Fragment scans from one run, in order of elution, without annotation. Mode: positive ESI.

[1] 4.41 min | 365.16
Product m/z, Intensity
365.160, 100
348.146, 43
347.150, 34
301.143, 25
329.138, 23
347.116, 22
320.151, 20
283.132, 20
319.119, 19
301.107, 19
241.122, 18
255.138, 17
349.128, 17
302.140, 17

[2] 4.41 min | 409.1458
Product m/z, Intensity
409.147, 100
375.145, 42
391.136, 38
393.157, 37
345.134, 34
347.150, 28
327.122, 26
392.179, 26
392.128, 25
299.128, 24
329.139, 23
357.134, 21
373.125, 20
215.108, 19

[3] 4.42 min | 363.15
Product m/z, Intensity
345.137, 100
346.128, 95
346.171, 72
299.128, 69
317.139, 65
318.137, 60
253.124, 58
171.117, 53
107.085, 51
300.126, 50
327.122, 50
145.101, 49
173.096, 48
109.065, 48

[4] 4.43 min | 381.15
Product m/z, Intensity
381.152, 100
347.150, 43
363.145, 42
317.139, 36
364.139, 34
365.160, 32
345.134, 31
301.143, 31
229.122, 31
215.107, 29
365.120, 28
257.117, 27
271.132, 27
299.127, 26

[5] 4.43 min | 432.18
Product m/z, Intensity
379.138, 100
415.134, 85
333.132, 75
397.154, 74
351.146, 69
109.065, 65
87.044, 52
147.080, 47
387.141, 46
123.080, 46
97.064, 43
119.085, 42
151.075, 42
95.049, 40

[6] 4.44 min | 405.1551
Product m/z, Intensity
405.154, 100
236.149, 28
387.144, 23
341.139, 21
388.140, 16
216.174, 14
253.122, 12
359.150, 11
109.065, 10
163.075, 10
159.117, 10
325.129, 10
83.049, 10
201.091, 9

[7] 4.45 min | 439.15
Product m/z, Intensity
439.149, 100
405.162, 71
359.150, 67
421.149, 62
405.117, 56
387.145, 55
423.128, 47
375.144, 44
341.138, 43
359.112, 39
377.161, 39
357.133, 37
329.138, 37
241.123, 35

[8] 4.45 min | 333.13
Product m/z, Intensity
333.134, 100
316.154, 20
316.123, 18
315.123, 15
299.112, 15
287.129, 14
109.065, 14
119.086, 13
161.096, 12
241.123, 12
199.111, 12
93.070, 12
131.086, 11
97.065, 11

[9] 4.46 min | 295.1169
Product m/z, Intensity
295.115, 100
251.186, 50
278.139, 47
117.091, 34
277.107, 33
231.102, 30
203.107, 26
159.117, 23
250.143, 23
189.091, 23
278.104, 23
105.070, 22
161.096, 21
175.110, 20

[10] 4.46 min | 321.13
Product m/z, Intensity
321.133, 100
304.119, 37
303.125, 29
304.156, 27
275.129, 23
229.121, 21
303.161, 20
215.107, 19
257.117, 18
157.102, 18
159.116, 17
276.123, 16
187.111, 15
257.154, 15

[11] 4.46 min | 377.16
Product m/z, Intensity
377.160, 100
359.151, 30
360.146, 28
313.144, 26
332.152, 18
295.132, 16
341.140, 15
331.154, 15
342.136, 15
109.065, 14
145.101, 13
285.149, 13
314.143, 13
267.137, 12

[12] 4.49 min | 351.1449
Product m/z, Intensity
351.143, 100
333.134, 39
334.130, 33
287.127, 28
335.151, 21
315.122, 20
334.167, 20
259.132, 19
171.117, 18
199.111, 18
306.135, 18
305.139, 18
241.123, 17
245.117, 17

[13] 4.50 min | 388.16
Product m/z, Intensity
353.121, 100
307.117, 73
335.112, 66
335.149, 62
289.111, 55
371.151, 54
289.137, 54
261.111, 49
353.160, 47
247.096, 45
317.137, 45
173.096, 44
189.091, 42
123.080, 39

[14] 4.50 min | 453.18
Product m/z, Intensity
419.133, 100
355.157, 87
447.348, 83
419.182, 82
401.168, 74
373.168, 70
437.136, 67
355.115, 63
371.149, 60
435.168, 59
418.154, 59
373.123, 58
436.160, 57
391.138, 55

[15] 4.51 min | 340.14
Product m/z, Intensity
323.112, 100
305.138, 97
323.149, 96
277.107, 86
259.133, 86
305.101, 71
231.102, 70
259.096, 67
277.143, 63
340.138, 61
287.127, 61
203.106, 59
215.107, 48
217.122, 48

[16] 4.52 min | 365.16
Product m/z, Intensity
365.161, 100
348.147, 46
301.144, 40
347.153, 32
241.122, 25
273.112, 25
347.113, 24
320.152, 24
227.107, 24
302.143, 23
329.140, 23
157.101, 21
349.127, 21
199.112, 20

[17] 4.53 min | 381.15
Product m/z, Intensity
381.153, 100
363.146, 52
347.150, 47
317.139, 45
365.162, 44
364.138, 43
301.143, 39
345.133, 36
299.127, 33
271.133, 31
347.112, 30
329.138, 29
257.118, 29
229.122, 28

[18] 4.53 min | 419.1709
Product m/z, Intensity
419.173, 100
401.165, 17
402.156, 17
367.138, 14
109.065, 14
383.150, 12
151.075, 12
157.102, 11
165.091, 11
355.155, 11
111.044, 11
95.049, 11
83.049, 10
257.118, 10

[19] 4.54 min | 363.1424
Product m/z, Intensity
363.144, 100
345.135, 30
346.130, 23
317.139, 20
299.128, 19
346.166, 19
300.125, 14
327.123, 14
157.101, 14
271.133, 13
109.065, 13
107.085, 12
229.121, 12
199.112, 12

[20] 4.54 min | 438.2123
Product m/z, Intensity
421.146, 100
357.135, 80
403.134, 76
375.143, 68
329.139, 50
385.125, 43
269.117, 40
339.123, 39
301.144, 38
95.049, 37
215.107, 36
385.169, 36
313.143, 35
403.180, 34

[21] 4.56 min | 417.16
Product m/z, Intensity
417.155, 100
383.131, 33
365.120, 33
337.128, 27
319.117, 22
365.164, 21
109.065, 18
95.049, 16
189.091, 14
231.102, 14
161.096, 14
121.065, 14
347.149, 13
291.123, 13

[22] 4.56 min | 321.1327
Product m/z, Intensity
321.133, 100
304.157, 28
303.125, 26
257.116, 22
304.119, 21
164.070, 21
229.122, 19
275.129, 19
187.111, 18
145.101, 17
173.096, 16
215.107, 16
276.124, 15
119.086, 15

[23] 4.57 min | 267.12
Product m/z, Intensity
267.120, 100
250.107, 78
221.117, 59
123.080, 56
236.092, 50
119.086, 50
203.107, 49
121.101, 48
250.145, 47
249.111, 47
205.122, 46
222.112, 46
175.112, 44
95.085, 44

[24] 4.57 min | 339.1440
Product m/z, Intensity
339.142, 100
322.130, 52
321.134, 48
323.149, 38
275.127, 36
305.138, 33
303.122, 33
215.107, 32
257.117, 32
187.112, 31
259.132, 29
173.095, 27
276.125, 27
159.117, 26

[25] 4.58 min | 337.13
Product m/z, Intensity
337.126, 100
320.151, 44
320.114, 31
273.146, 29
319.119, 28
319.155, 27
273.115, 23
301.143, 23
321.133, 21
245.116, 21
217.122, 21
301.107, 21
171.117, 20
231.101, 20

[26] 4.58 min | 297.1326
Product m/z, Intensity
297.131, 100
233.117, 46
279.123, 45
263.128, 44
191.106, 42
281.139, 42
205.122, 38
280.120, 35
251.126, 32
261.112, 32
145.101, 31
173.096, 30
119.085, 30
187.112, 30

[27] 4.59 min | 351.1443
Product m/z, Intensity
351.143, 100
333.134, 40
334.131, 38
287.128, 29
335.150, 25
259.132, 22
334.167, 21
157.101, 20
171.117, 20
315.123, 19
306.136, 19
305.139, 19
241.122, 18
227.107, 17

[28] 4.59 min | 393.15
Product m/z, Intensity
393.152, 100
375.143, 33
376.138, 25
313.143, 22
329.138, 21
359.152, 19
357.133, 17
301.143, 16
330.137, 15
376.185, 15
347.151, 15
331.154, 14
225.129, 14
283.132, 14

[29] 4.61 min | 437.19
Product m/z, Intensity
437.189, 100
375.142, 40
403.134, 39
420.170, 39
421.147, 38
109.065, 34
357.130, 33
419.173, 26
95.049, 25
355.153, 25
123.081, 24
285.112, 24
373.129, 24
373.166, 24

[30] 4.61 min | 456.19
Product m/z, Intensity
421.148, 100
403.135, 88
375.142, 77
447.346, 66
357.133, 62
311.127, 46
109.065, 42
361.128, 42
347.150, 41
135.080, 40
125.060, 38
95.049, 38
227.107, 36
241.123, 36

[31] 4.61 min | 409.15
Product m/z, Intensity
375.145, 100
329.138, 96
391.136, 89
393.156, 87
345.135, 66
283.132, 64
347.150, 63
357.134, 61
373.124, 57
257.117, 57
392.179, 56
301.143, 56
392.135, 54
317.138, 52

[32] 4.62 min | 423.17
Product m/z, Intensity
389.164, 100
405.156, 86
406.147, 85
389.117, 69
387.144, 68
407.134, 67
359.150, 67
407.181, 65
343.154, 61
361.168, 61
89.060, 61
109.065, 56
371.151, 54
360.147, 51

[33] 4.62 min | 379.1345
Product m/z, Intensity
379.138, 100
361.126, 33
362.164, 29
89.060, 27
315.123, 23
333.134, 20
363.146, 19
317.139, 19
133.086, 18
269.117, 17
362.123, 16
299.127, 15
345.134, 15
241.122, 14

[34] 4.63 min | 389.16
Product m/z, Intensity
389.160, 100
337.128, 25
309.133, 22
355.140, 22
372.144, 17
371.149, 17
263.187, 15
123.081, 14
372.184, 14
83.049, 14
161.097, 13
97.065, 13
349.127, 13
327.143, 13

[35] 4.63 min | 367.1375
Product m/z, Intensity
367.137, 100
333.133, 61
349.129, 48
351.144, 43
303.122, 41
287.128, 36
350.165, 33
257.117, 33
305.138, 33
171.117, 29
321.132, 28
315.122, 27
259.132, 27
215.107, 25

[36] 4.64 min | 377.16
Product m/z, Intensity
377.159, 100
359.150, 25
360.146, 25
313.144, 17
341.139, 15
331.155, 12
157.101, 11
332.154, 10
314.141, 10
271.133, 9
135.080, 9
315.158, 9
267.138, 9
269.117, 9

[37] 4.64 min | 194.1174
Product m/z, Intensity
194.117, 100
135.044, 51
149.096, 9
107.085, 7
177.090, 7
135.080, 6
93.070, 5
121.101, 4
136.047, 4
131.086, 4
107.049, 4
121.065, 4
109.065, 3
176.107, 3

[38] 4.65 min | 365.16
Product m/z, Intensity
365.159, 100
348.147, 41
347.151, 36
301.143, 29
329.138, 22
302.141, 20
331.154, 20
283.133, 20
157.101, 20
319.155, 20
349.127, 20
227.108, 19
213.127, 19
259.133, 18

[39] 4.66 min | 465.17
Product m/z, Intensity
465.174, 100
95.049, 39
447.348, 39
109.065, 36
431.175, 35
385.166, 34
401.161, 34
403.138, 33
309.149, 32
431.129, 32
159.081, 30
121.065, 30
123.080, 30
413.159, 30

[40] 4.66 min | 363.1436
Product m/z, Intensity
363.143, 100
345.135, 26
346.170, 21
346.128, 18
299.128, 17
317.140, 17
225.128, 14
109.065, 14
199.112, 13
318.137, 12
157.102, 12
271.133, 12
301.142, 11
187.111, 11

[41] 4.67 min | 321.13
Product m/z, Intensity
321.133, 100
275.129, 28
303.125, 25
173.096, 25
304.155, 23
257.116, 22
304.120, 20
229.122, 19
171.117, 18
187.111, 18
215.106, 17
159.117, 16
303.161, 16
133.101, 15

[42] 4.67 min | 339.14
Product m/z, Intensity
339.142, 100
275.127, 51
322.130, 49
321.134, 45
305.138, 39
215.107, 36
303.122, 34
323.150, 33
229.122, 32
138.091, 31
177.091, 30
173.096, 28
259.133, 27
257.117, 27

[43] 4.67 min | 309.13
Product m/z, Intensity
309.132, 100
292.119, 54
245.116, 33
291.124, 32
203.107, 29
157.101, 27
292.155, 27
263.128, 26
175.112, 26
217.123, 25
293.139, 24
159.117, 24
161.096, 24
229.123, 21

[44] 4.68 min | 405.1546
Product m/z, Intensity
405.154, 100
216.175, 18
387.140, 15
388.137, 11
135.081, 9
109.065, 9
123.081, 9
93.070, 8
119.086, 8
147.080, 8
373.130, 8
299.127, 8
199.112, 8
253.122, 7

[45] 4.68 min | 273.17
Product m/z, Intensity
273.167, 100
239.128, 6
121.101, 5
87.044, 5
193.123, 5
107.086, 4
239.092, 4
165.091, 4
133.102, 4
151.076, 4
135.080, 4
113.060, 4
105.070, 4
257.138, 4

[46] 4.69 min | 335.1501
Product m/z, Intensity
335.149, 100
89.060, 33
317.142, 32
318.135, 27
303.133, 26
285.123, 23
133.086, 23
271.133, 22
289.145, 21
229.122, 20
318.171, 16
290.141, 16
173.097, 15
243.136, 14

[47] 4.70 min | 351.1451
Product m/z, Intensity
351.143, 100
333.135, 36
334.130, 32
287.128, 28
305.137, 22
334.167, 20
315.122, 20
259.133, 19
243.138, 17
306.135, 17
335.150, 16
317.138, 16
241.122, 15
288.127, 15

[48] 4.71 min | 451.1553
Product m/z, Intensity
433.144, 100
447.347, 89
417.156, 84
389.161, 71
371.150, 71
435.168, 64
387.147, 63
434.188, 62
109.065, 61
121.065, 54
227.107, 52
119.086, 51
353.138, 50
399.146, 50

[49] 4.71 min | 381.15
Product m/z, Intensity
381.152, 100
363.143, 55
317.139, 50
365.162, 49
347.150, 45
364.139, 40
301.143, 38
347.113, 33
271.132, 31
299.127, 31
229.122, 31
257.117, 31
365.121, 29
255.138, 26

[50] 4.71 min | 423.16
Product m/z, Intensity
423.162, 100
389.163, 37
89.060, 34
406.150, 29
343.155, 28
405.154, 28
359.149, 26
133.086, 24
371.152, 22
341.139, 21
387.142, 21
407.179, 20
407.124, 20
361.168, 20

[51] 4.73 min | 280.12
Product m/z, Intensity
280.119, 100
263.126, 65
217.122, 53
175.112, 46
221.116, 40
262.107, 39
161.096, 38
245.117, 38
235.131, 38
217.086, 37
133.101, 37
189.091, 35
234.112, 35
105.070, 34

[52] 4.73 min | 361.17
Product m/z, Intensity
361.166, 100
344.152, 25
343.156, 24
309.133, 23
315.160, 21
147.080, 16
327.143, 15
81.070, 14
107.086, 14
123.080, 14
343.118, 14
297.148, 13
95.049, 13
109.065, 13

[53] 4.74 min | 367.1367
Product m/z, Intensity
367.137, 100
333.133, 58
351.145, 48
287.127, 45
350.164, 41
349.129, 40
305.137, 37
257.118, 33
303.122, 33
229.122, 32
349.167, 30
321.134, 29
285.112, 28
187.112, 27

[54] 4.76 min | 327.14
Product m/z, Intensity
327.141, 100
293.138, 96
311.148, 79
309.133, 68
291.122, 61
310.130, 61
245.117, 58
263.128, 57
247.133, 55
217.123, 55
175.112, 52
203.107, 51
275.127, 46
89.060, 45

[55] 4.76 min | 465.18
Product m/z, Intensity
431.180, 100
447.345, 97
401.160, 81
109.065, 74
135.080, 72
430.154, 70
431.129, 70
403.175, 64
119.085, 62
341.138, 61
309.148, 61
385.165, 60
83.049, 59
121.065, 58

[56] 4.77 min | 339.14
Product m/z, Intensity
339.142, 100
322.131, 49
275.127, 45
323.149, 44
321.134, 43
305.138, 39
215.107, 37
229.123, 34
259.133, 32
187.112, 29
322.167, 28
133.101, 27
173.097, 27
107.086, 26

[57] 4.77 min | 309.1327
Product m/z, Intensity
309.132, 100
292.120, 55
245.117, 46
291.124, 38
203.106, 33
264.125, 32
217.123, 32
293.142, 29
145.102, 27
292.156, 27
185.096, 27
246.115, 25
263.129, 24
189.091, 24

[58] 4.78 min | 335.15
Product m/z, Intensity
335.148, 100
317.140, 31
318.136, 23
271.133, 22
229.122, 20
289.144, 17
243.138, 16
299.128, 15
171.117, 15
290.141, 14
157.101, 13
183.116, 13
159.117, 13
215.106, 13

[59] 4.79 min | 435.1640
Product m/z, Intensity
435.163, 100
417.152, 23
418.145, 19
401.163, 13
325.143, 11
371.149, 11
373.166, 11
353.139, 10
399.145, 10
109.065, 10
95.049, 10
173.097, 10
311.127, 10
223.112, 10

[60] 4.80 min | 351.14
Product m/z, Intensity
351.143, 100
333.134, 36
287.128, 35
334.131, 27
334.167, 25
305.139, 23
315.122, 22
241.122, 20
213.128, 19
171.117, 19
157.101, 18
161.096, 18
227.106, 17
335.150, 17

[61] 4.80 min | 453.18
Product m/z, Intensity
355.154, 100
419.123, 96
447.346, 95
401.164, 84
419.181, 79
373.165, 76
373.128, 70
119.086, 66
267.138, 65
401.122, 63
159.081, 61
283.133, 61
418.152, 60
437.143, 60

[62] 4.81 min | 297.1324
Product m/z, Intensity
297.130, 100
233.117, 45
281.138, 41
263.127, 38
279.122, 36
191.107, 34
217.122, 34
261.112, 32
177.091, 31
280.121, 30
219.102, 29
251.127, 28
205.123, 27
119.085, 27

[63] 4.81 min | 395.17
Product m/z, Intensity
395.168, 100
361.127, 49
378.158, 36
379.135, 36
333.133, 35
377.162, 34
313.143, 32
361.167, 32
315.122, 32
331.155, 32
359.150, 29
315.159, 29
343.155, 28
271.133, 25

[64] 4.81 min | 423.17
Product m/z, Intensity
89.060, 100
133.086, 72
389.164, 62
387.139, 61
359.150, 59
405.154, 57
343.155, 55
407.177, 50
299.127, 48
371.150, 46
173.096, 44
341.139, 43
406.146, 39
325.143, 38

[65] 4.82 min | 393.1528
Product m/z, Intensity
393.153, 100
375.144, 33
329.138, 24
376.138, 24
377.163, 19
357.130, 17
347.150, 17
301.143, 16
241.123, 16
283.132, 15
157.102, 14
359.149, 14
331.154, 14
287.125, 13

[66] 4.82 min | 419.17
Product m/z, Intensity
419.171, 100
401.162, 21
402.155, 16
355.157, 14
109.065, 14
151.076, 13
95.050, 12
367.140, 12
157.102, 12
145.102, 11
295.132, 11
383.151, 11
379.137, 11
147.081, 11

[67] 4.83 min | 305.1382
Product m/z, Intensity
305.139, 100
287.129, 26
288.124, 24
260.130, 22
259.132, 21
171.117, 21
199.112, 20
241.122, 19
107.086, 18
145.101, 18
175.112, 17
217.122, 16
287.164, 16
105.070, 16

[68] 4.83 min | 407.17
Product m/z, Intensity
407.170, 100
389.162, 34
390.157, 27
344.155, 20
391.136, 19
343.155, 18
327.123, 18
109.065, 18
297.148, 18
371.149, 17
283.132, 17
345.134, 17
373.124, 16
372.146, 16

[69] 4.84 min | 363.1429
Product m/z, Intensity
363.143, 100
345.134, 26
346.167, 19
299.128, 16
317.138, 16
229.122, 15
345.172, 15
346.127, 14
257.118, 13
253.123, 12
89.060, 12
157.101, 12
271.133, 12
199.112, 11

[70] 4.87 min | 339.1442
Product m/z, Intensity
339.142, 100
89.060, 51
321.134, 47
323.149, 47
322.130, 45
275.128, 43
305.138, 38
259.133, 36
215.107, 34
293.138, 31
303.122, 31
229.122, 30
257.117, 29
173.096, 26

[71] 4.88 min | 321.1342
Product m/z, Intensity
321.132, 100
215.106, 26
303.123, 25
304.156, 24
275.128, 22
257.117, 21
304.120, 20
303.159, 20
229.123, 17
187.112, 17
257.153, 16
171.116, 16
285.147, 15
173.096, 15

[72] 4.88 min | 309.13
Product m/z, Intensity
309.131, 100
292.119, 44
291.123, 38
245.117, 36
263.128, 29
217.122, 29
292.156, 25
203.107, 25
264.124, 24
273.112, 23
157.101, 22
171.117, 20
189.091, 20
275.128, 19

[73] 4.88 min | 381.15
Product m/z, Intensity
381.153, 100
347.150, 52
365.161, 45
301.143, 43
363.145, 42
317.139, 37
319.154, 35
345.134, 34
89.060, 31
299.128, 31
364.140, 30
229.123, 29
329.138, 29
335.150, 25

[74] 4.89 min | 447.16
Product m/z, Intensity
447.164, 100
109.065, 20
95.049, 18
429.155, 17
135.080, 16
89.060, 14
163.075, 14
139.076, 13
83.049, 13
173.096, 12
125.060, 12
395.133, 12
161.096, 12
189.090, 12

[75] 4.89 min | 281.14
Product m/z, Intensity
281.136, 100
263.127, 36
264.124, 35
217.123, 30
218.117, 25
161.096, 25
236.128, 25
175.112, 23
145.101, 22
245.118, 21
203.106, 21
119.085, 21
109.065, 19
189.127, 18

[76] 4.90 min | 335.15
Product m/z, Intensity
335.148, 100
318.136, 31
317.139, 30
271.133, 22
289.143, 21
229.122, 17
171.117, 16
290.141, 16
243.138, 15
157.101, 14
145.101, 14
173.096, 13
215.107, 13
299.127, 13

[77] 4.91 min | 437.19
Product m/z, Intensity
437.185, 100
421.144, 25
403.132, 25
419.175, 25
375.184, 24
355.154, 23
373.167, 22
357.171, 21
89.060, 21
357.133, 21
375.141, 20
339.158, 20
402.158, 20
329.138, 20

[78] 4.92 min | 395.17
Product m/z, Intensity
395.168, 100
361.128, 51
379.135, 47
331.154, 40
361.166, 38
315.158, 34
315.122, 33
377.159, 33
359.149, 33
378.160, 33
333.132, 32
343.155, 30
313.143, 30
271.133, 29

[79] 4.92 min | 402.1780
Product m/z, Intensity
321.133, 100
367.138, 99
349.129, 88
89.060, 83
339.146, 75
303.122, 70
385.168, 69
349.166, 58
275.127, 56
331.154, 49
109.065, 45
199.111, 44
147.080, 43
173.096, 43

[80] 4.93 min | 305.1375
Product m/z, Intensity
305.138, 100
288.122, 22
287.131, 22
159.117, 21
287.165, 19
259.133, 19
157.101, 19
260.129, 17
133.101, 17
288.160, 16
171.117, 16
109.065, 16
145.101, 15
213.127, 15

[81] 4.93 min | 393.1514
Product m/z, Intensity
393.152, 100
89.060, 26
329.138, 23
375.142, 23
377.162, 21
359.149, 19
376.136, 18
313.143, 16
331.154, 16
357.133, 15
133.086, 14
283.132, 13
255.138, 13
241.122, 12

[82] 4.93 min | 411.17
Product m/z, Intensity
377.160, 100
359.149, 86
331.154, 80
377.122, 69
313.143, 59
395.177, 58
285.148, 52
349.128, 52
331.117, 50
394.151, 48
287.127, 47
395.133, 45
393.154, 43
329.139, 41

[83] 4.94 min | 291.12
Product m/z, Intensity
291.122, 100
274.107, 26
245.115, 22
273.114, 22
203.106, 21
246.111, 19
273.150, 19
274.145, 18
171.117, 17
159.117, 17
157.101, 16
131.086, 16
107.085, 15
93.070, 15

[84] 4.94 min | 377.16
Product m/z, Intensity
377.158, 100
359.150, 22
360.147, 20
313.143, 16
331.156, 14
285.148, 13
341.139, 12
314.141, 11
83.050, 9
267.139, 9
171.116, 9
169.102, 8
359.111, 8
227.107, 8

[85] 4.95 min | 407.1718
Product m/z, Intensity
407.169, 100
389.161, 30
343.155, 25
255.138, 22
390.154, 20
372.146, 19
325.143, 19
283.132, 18
373.124, 18
391.132, 17
373.171, 17
109.065, 17
89.060, 16
157.101, 15

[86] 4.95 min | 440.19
Product m/z, Intensity
359.149, 100
405.155, 88
387.142, 78
341.139, 78
107.086, 73
423.170, 60
377.162, 59
295.171, 56
369.132, 48
95.086, 46
313.143, 44
133.101, 43
299.128, 43
331.155, 42

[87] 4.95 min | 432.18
Product m/z, Intensity
379.140, 100
415.128, 75
397.149, 73
415.186, 57
173.096, 52
109.065, 49
119.086, 49
107.086, 48
177.091, 47
123.080, 47
351.148, 46
83.049, 44
95.049, 43
199.112, 42

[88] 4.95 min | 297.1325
Product m/z, Intensity
297.130, 100
233.117, 56
281.138, 48
279.123, 42
263.128, 41
205.122, 37
177.091, 35
173.096, 35
191.107, 34
217.123, 34
219.101, 33
215.107, 31
280.120, 31
107.086, 30

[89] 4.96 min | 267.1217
Product m/z, Intensity
267.121, 100
161.096, 48
250.145, 47
133.101, 47
175.112, 47
221.117, 45
119.086, 44
203.107, 44
222.112, 38
207.102, 37
205.123, 37
189.091, 37
250.108, 34
123.081, 34

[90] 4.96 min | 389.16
Product m/z, Intensity
389.159, 100
355.138, 18
337.127, 17
372.143, 15
371.150, 14
291.122, 12
309.133, 11
107.086, 11
95.049, 11
119.085, 10
175.075, 10
135.080, 10
109.065, 10
319.117, 9

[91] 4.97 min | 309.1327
Product m/z, Intensity
309.131, 100
292.119, 39
291.123, 39
292.156, 33
245.117, 30
263.127, 28
217.122, 28
203.107, 27
264.125, 26
171.116, 23
293.139, 22
189.091, 22
273.112, 22
175.112, 21

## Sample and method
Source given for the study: environmental samples
Instrument: Q Exactive
Preparation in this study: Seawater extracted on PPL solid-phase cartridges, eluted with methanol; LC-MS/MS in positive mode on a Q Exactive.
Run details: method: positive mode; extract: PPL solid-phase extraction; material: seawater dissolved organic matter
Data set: Marine DOM Hawaii K-Bay Survey
